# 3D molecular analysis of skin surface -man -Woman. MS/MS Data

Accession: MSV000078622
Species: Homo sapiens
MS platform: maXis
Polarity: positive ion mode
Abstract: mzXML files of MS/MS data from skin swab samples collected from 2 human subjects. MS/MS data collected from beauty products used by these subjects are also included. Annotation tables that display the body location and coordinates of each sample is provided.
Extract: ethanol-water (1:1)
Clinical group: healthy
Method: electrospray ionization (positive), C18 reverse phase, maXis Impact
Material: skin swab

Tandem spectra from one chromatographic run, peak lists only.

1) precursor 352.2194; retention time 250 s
75.8961 (707), 112.1006 (673), 120.8350 (638), 132.1433 (845), 134.1091 (810), 204.0059 (673), 223.1287 (1000), 249.1062 (638), 264.1284 (690), 270.1695 (845),
271.1617 (673), 287.1017 (759), 287.2569 (966), 290.1959 (827), 315.3832 (810), 327.1483 (827), 333.2005 (948), 350.1996 (793)

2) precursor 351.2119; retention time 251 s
97.0641 (80), 117.0729 (61), 141.9511 (67), 150.0991 (73), 160.1172 (63), 179.1077 (67), 217.9882 (67), 235.1488 (71), 267.1677 (63), 275.1681 (81),
282.1953 (68), 299.2002 (73), 313.1493 (64), 328.1098 (70), 335.1741 (63), 346.9917 (64), 349.2003 (205), 351.2132 (1000)

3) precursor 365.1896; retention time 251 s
157.0643 (726), 179.1876 (758), 194.0772 (822), 207.0638 (661), 208.1170 (806), 210.0712 (677), 229.0299 (1000), 241.7412 (645), 247.1433 (774), 251.1323 (790),
258.9394 (645), 280.9296 (693), 281.1198 (661), 312.7408 (726), 315.1213 (726), 325.1709 (919), 349.2049 (871), 351.0447 (984)

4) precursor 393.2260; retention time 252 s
91.9964 (294), 111.0933 (343), 128.0591 (431), 137.0638 (260), 151.0858 (281), 151.1127 (267), 191.0996 (247), 235.1335 (281), 267.1060 (343), 279.1576 (301),
309.1714 (260), 314.1998 (301), 333.1585 (431), 355.1288 (363), 359.2516 (274), 362.0903 (253), 391.2095 (609), 393.2271 (1000)

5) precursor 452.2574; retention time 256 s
125.0966 (517), 169.0820 (415), 175.0712 (585), 183.1013 (347), 205.0446 (424), 247.0963 (373), 253.0418 (381), 284.2587 (347), 292.1577 (373), 311.1378 (373),
373.1531 (373), 420.0641 (424), 431.2249 (373), 433.2380 (466), 434.2557 (441), 443.2357 (390), 450.2610 (695), 452.2635 (1000)

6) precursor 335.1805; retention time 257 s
81.8789 (205), 130.0805 (261), 142.1574 (335), 187.1334 (273), 194.1879 (369), 208.0335 (273), 216.1552 (233), 235.1608 (216), 261.1153 (210), 261.1378 (267),
269.0675 (233), 270.0773 (239), 307.1202 (261), 310.0467 (267), 311.1973 (261), 313.1772 (301), 333.1977 (239), 335.1810 (1000)

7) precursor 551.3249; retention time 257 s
192.1050 (239), 207.0959 (261), 207.1360 (261), 249.1402 (300), 253.0226 (256), 265.0862 (328), 267.1633 (322), 280.1492 (250), 324.1987 (311), 347.1887 (267),
353.1919 (244), 446.1230 (283), 534.6653 (272), 540.4799 (283), 548.3002 (278), 549.2047 (244), 549.3026 (311), 551.3207 (1000)

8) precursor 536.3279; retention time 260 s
108.0496 (676), 166.0600 (606), 169.1132 (662), 207.0934 (606), 245.1419 (634), 259.0743 (606), 279.2377 (606), 304.6910 (634), 335.2183 (620), 355.1217 (930),
359.0935 (732), 441.7207 (676), 456.9467 (1000), 475.1862 (676), 477.2755 (690), 487.2849 (662), 524.5483 (662), 533.3155 (775)

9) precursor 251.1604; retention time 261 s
110.1306 (35), 124.0838 (49), 124.9744 (53), 139.0050 (47), 150.8098 (37), 180.0683 (39), 189.0228 (38), 190.1025 (35), 195.2133 (47), 211.9828 (49),
212.0814 (49), 215.0774 (45), 215.1037 (34), 219.0950 (53), 233.1474 (82), 234.1578 (124), 248.8301 (41), 251.1621 (1000)

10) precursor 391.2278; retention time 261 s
93.0707 (309), 97.0976 (296), 125.0969 (327), 149.0284 (296), 175.0979 (296), 217.1402 (667), 231.1188 (586), 245.8595 (290), 262.1125 (599), 306.2533 (321),
355.1968 (265), 356.2294 (302), 373.2188 (766), 374.2181 (537), 375.2254 (315), 375.2581 (259), 389.1880 (346), 389.2173 (1000)

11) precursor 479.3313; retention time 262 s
148.9749 (236), 157.0797 (236), 167.0388 (300), 174.0066 (186), 207.1080 (195), 209.1294 (255), 231.1165 (191), 249.0656 (195), 251.1620 (1000), 253.1658 (218),
317.1604 (200), 388.1818 (200), 417.2347 (195), 436.8029 (182), 463.1715 (205), 463.2529 (195), 465.1613 (186), 477.2529 (409)

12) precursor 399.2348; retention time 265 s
97.9034 (331), 117.0882 (353), 125.0946 (271), 143.0705 (376), 182.0904 (346), 188.0635 (286), 195.1076 (384), 210.1149 (368), 217.0844 (368), 260.1488 (331),
343.2667 (421), 363.1750 (293), 381.2367 (278), 388.6956 (421), 393.2174 (301), 397.1781 (308), 397.2154 (308), 399.2330 (1000)

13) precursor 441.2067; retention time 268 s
117.0021 (184), 166.0549 (184), 189.0911 (184), 227.1586 (168), 232.1494 (188), 251.1650 (205), 252.1312 (180), 267.1324 (164), 278.9020 (188), 391.2345 (176),
395.0705 (209), 405.2511 (180), 419.1882 (229), 438.2515 (246), 439.1937 (193), 439.2226 (172), 439.2864 (156), 441.2084 (1000)

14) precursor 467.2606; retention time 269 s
163.1133 (226), 172.8427 (288), 190.0228 (260), 227.1180 (250), 227.1425 (231), 251.1270 (212), 261.1043 (349), 266.1541 (250), 297.1369 (217), 391.2247 (264),
400.8436 (212), 409.1187 (241), 413.2395 (231), 449.2531 (208), 451.2931 (274), 465.2419 (288), 465.2933 (292), 467.2611 (1000)

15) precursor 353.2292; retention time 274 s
95.0840 (218), 105.8820 (296), 123.0813 (246), 153.0913 (274), 165.0790 (229), 169.1235 (201), 184.0696 (235), 191.1465 (201), 209.1320 (207), 212.1130 (240),
215.0333 (246), 275.1914 (235), 280.1897 (201), 293.1701 (224), 323.1143 (212), 351.1718 (212), 351.2123 (520), 353.2270 (1000)

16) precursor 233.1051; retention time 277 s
81.1066 (493), 135.0490 (642), 149.8215 (747), 170.9509 (328), 173.0391 (418), 177.1264 (538), 194.9603 (597), 199.1372 (522), 215.1182 (657), 216.1061 (910),
231.0983 (552), 233.1050 (1000)

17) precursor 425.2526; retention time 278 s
120.8546 (294), 131.0952 (329), 145.1036 (266), 151.1080 (301), 204.8966 (266), 264.0799 (259), 275.1221 (315), 289.0069 (259), 293.1668 (273), 305.9186 (259),
307.1906 (308), 309.1017 (266), 321.1567 (350), 366.1355 (294), 387.2055 (273), 399.1755 (336), 423.2520 (357), 425.2510 (1000)

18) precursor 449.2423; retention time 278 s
116.1510 (199), 130.9949 (148), 183.1527 (191), 195.0546 (152), 213.1782 (148), 223.9232 (148), 227.1274 (238), 250.1345 (144), 285.1120 (152), 292.1351 (144),
312.2240 (152), 350.1842 (159), 405.1387 (166), 410.1700 (155), 442.6749 (162), 447.1797 (155), 447.2304 (224), 449.2474 (1000)

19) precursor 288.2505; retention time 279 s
91.0937 (322), 149.0986 (275), 159.1090 (269), 173.0572 (342), 173.1017 (383), 191.1740 (315), 193.0444 (302), 198.0346 (262), 204.1081 (275), 209.0427 (329),
217.1369 (362), 231.1313 (369), 234.2220 (295), 245.1885 (289), 252.2276 (1000), 257.1331 (289), 264.1476 (295), 266.0954 (329)

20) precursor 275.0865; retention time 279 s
105.0704 (828), 123.0768 (690), 127.0768 (604), 135.1228 (724), 138.0981 (742), 146.1002 (1000), 149.0548 (707), 169.8620 (259), 182.0848 (742), 188.9897 (466),
201.0204 (638), 234.9628 (845), 235.0177 (517), 235.0970 (534), 235.8911 (655), 257.2449 (879), 273.1546 (586)

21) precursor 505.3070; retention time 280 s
82.8962 (775), 125.0610 (758), 177.1129 (758), 224.0482 (677), 226.2193 (726), 233.1175 (984), 246.1525 (758), 267.1646 (1000), 273.0691 (726), 278.1444 (919),
337.1595 (839), 349.1723 (742), 423.1867 (758), 445.2664 (677), 469.3035 (726), 489.3105 (694), 503.2121 (758), 503.2961 (1000)

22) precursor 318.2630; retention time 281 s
99.0963 (157), 109.0115 (166), 166.0725 (100), 167.1052 (205), 181.1083 (183), 182.0309 (170), 193.0940 (140), 199.1680 (493), 200.1687 (183), 200.1970 (70),
239.0993 (131), 241.1287 (201), 268.1380 (175), 269.1166 (175), 277.1359 (179), 283.2025 (162), 303.1568 (192), 318.2589 (1000)

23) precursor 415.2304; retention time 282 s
125.0943 (146), 171.0988 (157), 215.0739 (149), 225.1098 (180), 227.1241 (211), 245.1540 (157), 252.1623 (142), 258.1041 (230), 281.0462 (142), 315.1918 (157),
317.2375 (195), 318.8846 (153), 328.1277 (149), 341.2428 (142), 349.1601 (149), 355.1661 (222), 413.2548 (180), 415.2288 (1000)

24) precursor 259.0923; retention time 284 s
132.0814 (522), 136.0335 (487), 154.0186 (327), 170.7945 (487), 184.0128 (504), 186.0488 (434), 189.0115 (398), 190.1845 (434), 193.0029 (345), 193.1494 (451),
201.9470 (292), 203.7840 (451), 205.0902 (469), 220.2539 (372), 227.0553 (327), 233.1175 (310), 257.0980 (389), 259.0905 (1000)

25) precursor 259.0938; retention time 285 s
109.0948 (236), 110.0135 (306), 171.1016 (280), 189.1183 (280), 209.1665 (331), 217.0724 (287), 218.1000 (299), 220.9960 (153), 236.1025 (395), 236.2918 (64),
242.2057 (363), 243.8005 (229), 259.0928 (1000)

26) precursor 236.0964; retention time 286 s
97.9151 (245), 115.0744 (235), 138.9555 (175), 139.1081 (235), 150.0845 (215), 153.0224 (150), 163.0741 (265), 177.0830 (395), 198.0402 (165), 199.1229 (145),
205.1017 (225), 209.0542 (175), 210.0453 (170), 215.8717 (170), 227.0847 (275), 234.0774 (290), 234.1154 (190), 236.0954 (1000)

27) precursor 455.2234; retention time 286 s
105.0705 (51), 112.0458 (68), 151.0420 (53), 155.1075 (60), 163.1997 (51), 211.1344 (52), 233.1055 (53), 284.1383 (70), 299.1404 (60), 322.1205 (55),
418.2717 (59), 428.2877 (59), 434.2521 (52), 438.2597 (52), 439.2644 (63), 453.2515 (116), 453.2824 (107), 455.2254 (1000)

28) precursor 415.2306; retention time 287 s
135.0743 (266), 143.1371 (266), 169.0822 (292), 173.8752 (276), 227.1635 (219), 253.1316 (234), 259.1576 (224), 262.1170 (245), 303.0846 (234), 305.1463 (219),
341.1491 (245), 349.1607 (328), 384.0592 (245), 395.2049 (224), 396.1789 (240), 397.2032 (219), 407.8836 (307), 415.2348 (1000)

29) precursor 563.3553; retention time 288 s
136.1173 (488), 143.1085 (380), 144.0554 (395), 163.0599 (364), 203.0773 (364), 221.1116 (341), 252.1335 (450), 289.1762 (357), 316.8589 (372), 349.1905 (349),
349.2500 (357), 481.1228 (426), 518.2900 (372), 520.8942 (504), 543.3306 (372), 561.2752 (527), 561.3112 (457), 563.3530 (1000)

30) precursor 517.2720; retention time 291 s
134.9427 (653), 171.0708 (707), 176.0898 (680), 193.2247 (573), 232.1467 (640), 235.0732 (813), 235.1434 (587), 248.7864 (667), 335.1934 (573), 336.1817 (787),
337.0983 (600), 361.1604 (853), 375.0986 (600), 382.6765 (920), 397.1469 (667), 399.0889 (627), 515.2712 (640), 517.2717 (1000)

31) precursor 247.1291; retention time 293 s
135.0518 (476), 160.0897 (202), 231.1344 (298), 233.9084 (375), 245.1094 (232), 247.1328 (1000)

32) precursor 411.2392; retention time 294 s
154.0261 (205), 177.9882 (326), 181.1246 (295), 199.0611 (237), 227.0674 (211), 253.8786 (237), 266.1766 (226), 309.1822 (247), 312.1008 (342), 339.1947 (237),
345.1924 (242), 346.2138 (205), 357.1273 (274), 361.1028 (221), 373.1920 (274), 393.2167 (242), 409.2289 (311), 411.2366 (1000)

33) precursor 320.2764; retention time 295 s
181.1382 (298), 211.0131 (240), 215.0657 (545), 222.1399 (322), 234.1309 (446), 243.1765 (322), 255.0313 (430), 267.0934 (554), 278.2111 (273), 279.1282 (355),
302.2710 (256), 303.1887 (281), 304.1078 (388), 305.1674 (248), 305.2195 (306), 307.0548 (281), 318.1819 (273), 320.2791 (1000)

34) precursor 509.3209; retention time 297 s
131.0840 (600), 183.1125 (786), 185.0974 (872), 233.0815 (529), 253.1659 (543), 263.0526 (700), 269.2055 (657), 275.1224 (572), 283.1363 (529), 355.1821 (486),
371.1152 (757), 377.1865 (557), 444.7759 (872), 465.2213 (543), 477.1411 (514), 491.3018 (600), 507.2629 (743), 507.3118 (1000)

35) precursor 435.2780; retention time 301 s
163.1003 (333), 179.0969 (333), 210.0653 (430), 232.1306 (404), 245.1383 (439), 267.1675 (421), 272.0369 (333), 273.1378 (412), 318.9698 (421), 324.7795 (368),
333.1710 (351), 351.2011 (430), 361.1589 (377), 381.9394 (482), 400.6992 (377), 417.2435 (439), 433.2550 (1000), 433.4221 (456)

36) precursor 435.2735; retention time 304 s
111.0495 (217), 125.0947 (136), 149.1378 (123), 177.0867 (110), 184.1050 (117), 190.2261 (120), 243.0960 (146), 312.1365 (133), 321.1643 (139), 336.2508 (146),
395.4349 (113), 399.2277 (123), 414.3289 (168), 419.2619 (149), 421.8824 (113), 430.7797 (184), 433.2606 (249), 435.2691 (1000)

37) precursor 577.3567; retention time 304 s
107.0877 (628), 125.0590 (615), 178.0681 (628), 179.0655 (590), 295.1300 (615), 337.1090 (718), 340.1490 (602), 352.8304 (590), 379.2420 (590), 457.0877 (743),
485.2490 (602), 545.1513 (590), 553.2955 (693), 557.3151 (756), 572.9288 (590), 574.3257 (693), 575.2651 (1000), 575.3116 (948)

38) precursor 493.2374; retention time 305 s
109.0638 (238), 116.1383 (279), 124.9923 (233), 127.0771 (291), 147.0789 (256), 156.0960 (233), 194.1221 (256), 251.1654 (297), 299.1615 (331), 299.7367 (308),
305.1990 (250), 338.1039 (238), 354.1328 (366), 366.1628 (244), 381.1128 (238), 384.1808 (238), 491.2237 (267), 493.2364 (1000)

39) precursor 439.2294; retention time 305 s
147.0765 (289), 199.0616 (223), 230.9413 (211), 247.2034 (229), 263.0399 (193), 273.1914 (193), 282.1594 (259), 287.1191 (277), 311.2020 (259), 312.3090 (271),
325.2472 (253), 327.2317 (205), 370.8241 (259), 377.2216 (199), 428.7251 (247), 436.2502 (241), 437.2407 (211), 439.2325 (1000)

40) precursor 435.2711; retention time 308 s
180.1378 (276), 223.1617 (283), 235.1280 (269), 275.1555 (269), 298.2841 (255), 331.1642 (414), 365.1402 (310), 377.2175 (214), 387.0729 (255), 393.1505 (228),
397.2219 (283), 399.3033 (228), 414.9004 (207), 433.0133 (214), 433.2142 (352), 433.2419 (214), 433.2731 (848), 435.2683 (1000)

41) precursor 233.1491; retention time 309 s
93.9984 (92), 134.0998 (165), 135.0534 (214), 150.0602 (286), 150.9392 (180), 152.0121 (238), 187.0738 (141), 190.9787 (146), 197.0807 (228), 214.0159 (189),
214.0975 (214), 220.0946 (184), 225.0683 (146), 231.1404 (214), 233.1497 (1000)

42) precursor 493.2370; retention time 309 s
127.0791 (506), 165.1276 (506), 199.0977 (735), 236.7755 (674), 310.0682 (554), 336.0860 (566), 340.1595 (470), 381.1741 (542), 393.0473 (578), 438.6763 (735),
451.1828 (506), 459.3024 (542), 466.6729 (494), 471.8987 (482), 476.2627 (602), 479.3168 (506), 490.2814 (494), 491.3061 (1000)

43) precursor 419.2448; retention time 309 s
179.1132 (593), 190.0940 (651), 191.9537 (476), 201.1136 (500), 225.0803 (511), 247.1654 (476), 267.1094 (546), 280.8898 (465), 290.8607 (465), 359.2519 (558),
363.1405 (604), 363.1708 (593), 384.7732 (488), 401.2698 (511), 403.2458 (593), 417.2485 (1000), 417.2645 (848), 417.3438 (558)

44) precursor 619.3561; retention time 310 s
171.1004 (447), 211.1835 (374), 261.1221 (390), 305.1767 (480), 337.1962 (350), 362.2004 (415), 377.2285 (382), 429.2272 (342), 431.2418 (398), 475.2859 (390),
479.2558 (447), 579.1859 (366), 586.4559 (358), 589.5593 (488), 590.6665 (447), 599.2854 (358), 617.2399 (358), 617.3622 (1000)

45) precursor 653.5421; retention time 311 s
286.8017 (190), 295.1878 (143), 311.1839 (165), 314.1473 (165), 316.2892 (200), 337.1082 (698), 337.1982 (143), 338.2658 (1000), 339.2680 (273), 489.1541 (143),
536.6611 (156), 562.6934 (152), 572.3281 (146), 592.2545 (181), 619.3386 (143), 636.7764 (152), 651.3431 (213), 651.3526 (197)

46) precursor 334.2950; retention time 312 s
100.0737 (256), 149.0547 (278), 163.8412 (398), 175.0715 (286), 180.8998 (466), 227.2008 (519), 230.9016 (293), 231.0680 (338), 260.1423 (353), 263.2688 (293),
279.1581 (323), 291.1937 (301), 298.2669 (293), 306.0999 (323), 316.2816 (278), 325.2647 (248), 332.3087 (398), 334.2923 (1000)

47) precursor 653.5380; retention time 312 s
125.0923 (419), 171.1330 (453), 184.0698 (385), 261.1139 (376), 337.1075 (718), 337.1416 (496), 338.2060 (376), 339.2686 (359), 340.2736 (393), 365.1292 (1000),
387.1783 (444), 391.2463 (419), 415.2366 (368), 553.2810 (359), 619.3190 (385), 639.3608 (402), 650.3294 (393), 650.3945 (521)

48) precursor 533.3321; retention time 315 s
137.0572 (623), 193.1527 (710), 228.1518 (652), 232.1254 (594), 273.1914 (637), 283.1360 (652), 295.1746 (637), 373.2286 (1000), 374.2123 (739), 377.2464 (637),
387.2297 (652), 433.2869 (753), 478.2899 (797), 487.3164 (594), 513.2823 (637), 517.2355 (623), 531.1935 (739), 531.2486 (623)

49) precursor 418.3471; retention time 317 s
144.0698 (769), 160.8260 (827), 195.1131 (980), 211.1201 (884), 238.0884 (961), 281.2404 (865), 283.1797 (769), 297.1575 (808), 297.2776 (769), 299.2507 (903),
305.9676 (789), 328.1356 (961), 363.1750 (769), 371.1495 (903), 401.2263 (942), 404.9307 (789), 416.2675 (1000), 416.3487 (846)

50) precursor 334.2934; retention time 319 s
105.0682 (258), 136.0218 (161), 155.0799 (151), 164.0013 (161), 234.2216 (210), 251.1234 (333), 251.1959 (188), 263.2455 (172), 269.1491 (172), 280.2625 (194),
282.2419 (220), 298.2694 (199), 300.8737 (215), 316.2827 (613), 317.2480 (237), 317.2870 (188), 332.3192 (194), 334.2925 (1000)

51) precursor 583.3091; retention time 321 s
95.0800 (131), 154.0284 (134), 159.0310 (143), 173.1198 (175), 227.1421 (140), 252.1749 (131), 323.1747 (143), 347.2325 (124), 349.2233 (153), 359.1684 (156),
367.1716 (156), 368.1562 (124), 379.2758 (140), 455.2245 (127), 458.4534 (127), 581.2972 (127), 581.3395 (220), 583.3065 (1000)

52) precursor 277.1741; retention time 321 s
77.9365 (267), 104.0689 (187), 151.8279 (187), 152.1150 (219), 164.9126 (230), 175.0342 (262), 193.9700 (444), 195.1377 (193), 213.1285 (219), 217.8999 (208),
220.1504 (112), 220.9307 (182), 234.1608 (193), 245.0480 (267), 266.1341 (310), 275.1147 (203), 275.1679 (177), 277.1745 (1000)

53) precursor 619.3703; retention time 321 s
167.1824 (574), 169.1155 (463), 251.1613 (519), 300.0838 (593), 304.2807 (519), 322.2164 (481), 332.2543 (500), 392.2343 (667), 457.0821 (574), 503.2875 (481),
514.9550 (556), 551.7032 (546), 583.3571 (463), 601.3527 (565), 602.3322 (463), 616.3444 (472), 617.3480 (667), 617.3587 (1000)

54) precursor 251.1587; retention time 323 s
96.0609 (857), 140.1029 (679), 165.1251 (804), 166.0984 (589), 187.9869 (554), 193.9693 (804), 202.0547 (643), 211.0158 (554), 218.1883 (375), 229.9890 (429),
233.1116 (536), 233.1329 (1000), 249.1062 (750), 249.1371 (839)

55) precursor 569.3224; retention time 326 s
167.1438 (378), 179.1103 (259), 193.0691 (259), 224.0927 (259), 244.0801 (294), 307.2355 (273), 337.1848 (280), 383.1931 (308), 387.2755 (301), 393.6587 (308),
398.2410 (252), 407.1316 (385), 462.2242 (294), 521.3295 (266), 534.3527 (301), 566.2742 (350), 567.2881 (434), 569.3267 (1000)

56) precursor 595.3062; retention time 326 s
123.0767 (592), 212.7800 (645), 243.0022 (592), 267.1598 (592), 327.9222 (697), 335.1777 (553), 354.1017 (671), 355.2338 (605), 369.0466 (737), 409.1838 (1000),
414.7249 (553), 429.1318 (645), 463.1447 (579), 557.3558 (592), 586.2287 (671), 591.8080 (618), 592.7816 (645), 593.3345 (895)

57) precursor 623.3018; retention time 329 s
124.0859 (289), 125.0567 (225), 137.1037 (364), 163.0702 (251), 177.0919 (241), 189.1103 (332), 250.1095 (246), 253.1499 (326), 292.1183 (246), 294.1390 (235),
299.1233 (219), 375.1597 (214), 418.2963 (278), 482.2369 (230), 487.1186 (246), 606.2527 (230), 621.3484 (332), 623.3084 (1000)

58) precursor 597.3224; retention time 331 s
173.0913 (53), 193.0943 (69), 204.1395 (53), 211.0939 (85), 265.1742 (64), 285.1725 (55), 301.1990 (59), 388.2284 (77), 410.9644 (73), 461.2583 (66),
497.2917 (55), 499.5134 (55), 507.6648 (106), 521.1849 (59), 562.0277 (66), 582.3077 (55), 595.3438 (169), 597.3242 (1000)

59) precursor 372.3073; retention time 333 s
109.0616 (114), 109.1034 (101), 253.2170 (293), 254.2154 (134), 254.2435 (1000), 255.2426 (192), 256.2246 (104), 261.1159 (134), 268.2600 (535), 269.2608 (172),
281.2537 (104), 291.0680 (111), 291.2650 (109), 316.2357 (146), 347.1517 (111), 351.1907 (101), 370.6512 (124), 372.3070 (452)

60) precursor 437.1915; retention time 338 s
164.0757 (56), 199.1457 (46), 205.9981 (46), 211.1230 (51), 223.1468 (53), 236.9903 (48), 317.2561 (48), 362.0570 (51), 394.6555 (67), 395.7317 (52),
403.1825 (48), 412.1076 (52), 428.8691 (61), 430.2345 (61), 431.1928 (64), 434.6964 (49), 435.2599 (101), 437.1922 (1000)

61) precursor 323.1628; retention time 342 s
89.0387 (209), 93.0628 (183), 133.0623 (174), 147.0472 (170), 176.0788 (244), 186.0950 (196), 189.0937 (165), 193.0942 (165), 229.1174 (209), 277.0956 (217),
293.1837 (183), 294.1763 (170), 307.1556 (200), 308.2939 (235), 321.1032 (1000), 321.2032 (396), 321.2422 (170), 323.1637 (313)

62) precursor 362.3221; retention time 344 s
83.0304 (387), 114.9466 (254), 154.9540 (335), 201.1477 (254), 221.7486 (237), 225.0985 (266), 254.7867 (225), 255.2349 (237), 267.2790 (324), 281.3039 (249),
309.1791 (283), 325.2434 (231), 325.8934 (220), 344.3214 (416), 345.3279 (243), 355.2046 (254), 358.8676 (237), 362.3211 (1000)

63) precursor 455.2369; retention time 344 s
109.1012 (274), 132.1000 (378), 189.1624 (326), 211.0623 (363), 259.1739 (304), 264.1610 (296), 294.2177 (274), 319.1520 (289), 342.2298 (296), 347.1890 (341),
401.2026 (385), 433.2494 (289), 436.7031 (355), 437.3314 (341), 452.2537 (289), 452.3595 (289), 453.2351 (281), 455.2416 (1000)

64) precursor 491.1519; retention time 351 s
105.0341 (180), 133.1039 (137), 135.0953 (183), 223.0280 (183), 237.1528 (180), 260.0238 (166), 263.1657 (144), 270.8115 (183), 273.0828 (223), 289.1461 (140),
301.0959 (158), 319.2162 (194), 334.0923 (1000), 335.1064 (162), 377.1558 (194), 475.2911 (155), 489.2845 (237), 489.3273 (158)

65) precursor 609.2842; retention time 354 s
167.1057 (277), 200.2370 (212), 205.1220 (212), 210.1322 (272), 230.0708 (283), 247.1125 (196), 261.0228 (266), 293.1808 (190), 310.1633 (201), 311.1248 (717),
337.1038 (755), 343.1305 (1000), 396.2704 (207), 406.2576 (212), 530.8126 (245), 569.2852 (201), 607.3275 (283), 607.4886 (217)

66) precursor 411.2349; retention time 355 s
124.1192 (102), 124.9810 (109), 217.1254 (98), 220.9400 (100), 286.2660 (102), 325.1570 (100), 343.1273 (91), 354.1285 (98), 355.1217 (93), 364.6746 (84),
369.1467 (98), 374.2811 (105), 387.0999 (114), 391.1675 (102), 391.2777 (114), 409.1549 (91), 409.3815 (114), 411.2355 (1000)

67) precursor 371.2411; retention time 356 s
171.0965 (354), 227.0555 (306), 227.1179 (272), 229.7808 (292), 237.1126 (286), 250.1660 (340), 255.2292 (361), 270.3134 (265), 278.1014 (286), 279.2245 (279),
311.2296 (401), 317.0289 (381), 320.0520 (306), 353.2002 (333), 357.6542 (354), 369.2078 (326), 369.2346 (333), 371.2420 (1000)

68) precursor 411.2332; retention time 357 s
91.0539 (183), 209.1177 (230), 258.0885 (213), 267.1453 (213), 270.2415 (178), 283.0992 (204), 293.2009 (191), 301.2094 (161), 324.1958 (248), 341.2507 (187),
343.1350 (209), 355.1817 (165), 356.2629 (170), 356.7025 (196), 370.1569 (170), 408.1972 (244), 409.2169 (222), 411.2344 (1000)

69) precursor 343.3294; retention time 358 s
114.8974 (233), 163.0739 (436), 183.1070 (229), 192.2269 (158), 216.0709 (165), 227.9051 (177), 254.1579 (162), 255.2289 (718), 256.2273 (158), 265.3040 (162),
275.9251 (222), 282.2790 (639), 307.2374 (218), 310.3033 (158), 311.1629 (158), 326.3057 (617), 327.2852 (192), 343.3275 (1000)

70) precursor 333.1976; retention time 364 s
118.9977 (1000), 129.0478 (283), 149.0769 (826), 169.1004 (956), 175.0267 (804), 247.0999 (783), 263.1945 (609), 295.6874 (978), 298.0571 (326), 305.0804 (587),
313.6890 (717), 322.1564 (413), 331.1979 (826), 331.3060 (913)

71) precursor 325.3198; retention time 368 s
90.9817 (90), 139.1198 (99), 141.1012 (88), 151.9630 (81), 155.1174 (93), 177.0838 (88), 207.1907 (97), 225.1937 (214), 259.9077 (79), 281.2913 (262),
282.2965 (122), 283.0822 (102), 293.2109 (90), 302.1668 (83), 306.1587 (97), 307.3125 (102), 316.8161 (86), 325.3201 (1000)

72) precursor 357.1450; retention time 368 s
133.9731 (153), 167.0385 (59), 171.1016 (103), 177.0838 (112), 243.1390 (147), 264.2350 (109), 270.1300 (97), 283.2832 (109), 296.2315 (137), 311.0503 (144),
316.1787 (116), 321.2100 (122), 331.1889 (97), 334.1839 (159), 351.3694 (116), 355.2077 (128), 355.2790 (131), 357.1420 (1000)

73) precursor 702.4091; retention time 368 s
194.2187 (167), 195.1240 (199), 371.1629 (151), 371.8281 (136), 382.2317 (136), 391.2459 (136), 392.2347 (202), 397.2370 (167), 435.1938 (132), 443.2150 (161),
585.3139 (129), 642.7264 (145), 691.3895 (145), 699.3915 (164), 699.9295 (139), 700.3985 (278), 700.8313 (136), 702.4138 (1000)

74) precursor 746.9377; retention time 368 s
245.1293 (222), 281.1666 (204), 284.1750 (209), 288.1547 (191), 346.3285 (196), 347.3367 (209), 375.2170 (196), 419.7095 (253), 437.3057 (196), 467.2792 (227),
612.3638 (196), 638.0221 (218), 680.4155 (280), 743.9608 (293), 744.4160 (249), 744.4527 (364), 745.3411 (276), 746.9311 (1000)
